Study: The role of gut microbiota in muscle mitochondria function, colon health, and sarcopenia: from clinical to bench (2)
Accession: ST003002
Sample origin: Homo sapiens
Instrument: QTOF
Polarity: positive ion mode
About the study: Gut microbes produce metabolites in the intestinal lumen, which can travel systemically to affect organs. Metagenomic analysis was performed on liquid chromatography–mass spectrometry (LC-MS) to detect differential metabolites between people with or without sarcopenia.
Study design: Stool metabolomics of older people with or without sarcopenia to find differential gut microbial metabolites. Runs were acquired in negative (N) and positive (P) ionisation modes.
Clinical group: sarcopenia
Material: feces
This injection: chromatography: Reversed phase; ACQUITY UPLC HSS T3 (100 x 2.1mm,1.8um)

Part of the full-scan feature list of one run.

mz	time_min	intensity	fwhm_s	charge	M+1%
245.151	2.37	9.4e2	2	-	-
255.115	2.37	5.2e2	6	-	-
254.139	2.37	5.1e2	3	-	-
144.081	2.37	4.4e2	2	-	-
291.135	2.37	4.0e2	14	-	-
277.105	2.38	1.2e3	3	-	-
386.137	2.38	1.1e3	3	-	-
146.060	2.38	7.5e2	4	-	-
89.059	2.38	4.9e2	3	-	-
169.016	2.38	4.5e2	2	-	-
133.086	2.38	4.5e2	2	-	-
159.092	2.38	4.1e2	3	-	-
126.021	2.38	3.9e2	10	-	-
130.065	2.38	3.6e2	2	-	-
289.153	2.38	2.9e2	3	-	-
249.123	2.39	1.8e3	3	-	-
256.176	2.39	1.2e3	3	-	-
313.177	2.39	1.1e3	4	-	-
277.154	2.39	9.1e2	3	-	-
272.130	2.39	5.9e2	6	-	-
155.070	2.39	3.5e2	8	-	-
290.144	2.39	3.4e2	6	-	-
224.128	2.40	1.6e3	4	-	-
539.229	2.40	8.5e2	7	-	-
146.117	2.40	8.5e2	4	-	-
225.124	2.40	8.4e2	3	-	-
423.182	2.40	6.8e2	2	-	-
72.081	2.40	5.4e2	6	-	-
465.193	2.40	5.2e2	5	-	-
279.170	2.40	3.5e2	6	-	-
185.012	2.41	1.4e3	3	-	-
177.049	2.41	1.1e3	4	-	-
152.071	2.41	1.1e3	4	-	-
303.111	2.41	1.1e3	2	-	-
317.090	2.41	6.0e2	2	-	-
210.113	2.41	5.7e2	4	-	-
56.966	2.41	5.5e2	5	-	-
259.997	2.41	4.7e2	2	-	-
191.027	2.41	4.2e2	3	-	-
213.112	2.41	3.7e2	5	-	-
184.018	2.41	3.5e2	2	-	-
182.081	2.41	3.1e2	6	-	-
137.060	2.41	3.1e2	5	-	-
333.148	2.41	2.8e2	5	-	-
153.023	2.42	1.8e3	3	-	-
115.075	2.42	1.6e3	4	-	-
69.070	2.42	1.2e3	3	-	-
246.018	2.42	1.0e3	3	-	-
228.008	2.42	7.0e2	3	-	-
212.059	2.42	6.6e2	2	-	-
319.165	2.42	5.8e2	4	-	-
284.162	2.42	5.5e2	4	-	-
282.143	2.42	4.7e2	3	-	-
215.077	2.42	4.6e2	2	-	-
253.036	2.42	3.8e2	2	-	-
127.075	2.42	3.4e2	9	-	-
260.129	2.42	2.9e2	5	-	-
183.102	2.42	2.9e2	7	-	-
229.074	2.42	2.8e2	2	-	-
249.160	2.42	5.6e2	4	-	-
222.086	2.42	4.2e2	2	-	-
197.081	2.42	3.8e2	7	-	-
273.180	2.42	3.2e2	2	-	-
242.150	2.43	9.9e2	3	-	-
119.073	2.43	7.4e2	2	-	-
118.065	2.43	5.4e2	5	-	-
194.118	2.43	5.2e2	3	-	-
91.055	2.43	4.7e2	3	-	-
166.087	2.43	3.6e2	3	-	-
311.197	2.43	3.5e2	3	-	-
224.090	2.43	2.9e2	2	-	-
167.082	2.44	1.2e3	3	-	-
252.169	2.44	1.0e3	3	-	-
264.159	2.44	9.5e2	4	-	-
185.092	2.44	9.3e2	2	-	-
274.128	2.44	7.7e2	3	-	-
326.195	2.44	7.7e2	3	-	-
240.125	2.44	6.1e2	3	-	-
207.073	2.44	5.7e2	2	-	-
235.143	2.44	5.2e2	5	-	-
169.086	2.44	4.7e2	9	-	-
430.227	2.44	4.5e2	2	-	-
214.108	2.44	4.4e2	2	-	-
239.102	2.44	4.3e2	3	-	-
97.065	2.44	3.3e2	4	-	-
120.080	2.44	3.2e2	3	-	-
87.044	2.44	2.8e2	3	-	-
238.107	2.45	4.3e2	3	-	-
111.044	2.45	3.6e2	8	-	-
213.043	2.45	3.5e2	2	-	-
271.081	2.46	1.6e3	2	-	-
293.063	2.46	1.3e3	2	-	-
362.170	2.46	5.9e2	3	-	-
367.186	2.46	4.2e2	2	-	-
113.060	2.46	3.3e2	2	-	-
139.075	2.46	2.9e2	2	-	-
226.118	2.47	1.4e3	3	-	-
359.192	2.47	6.4e2	2	-	-
199.095	2.47	4.8e2	11	-	-
228.102	2.47	4.3e2	2	-	-
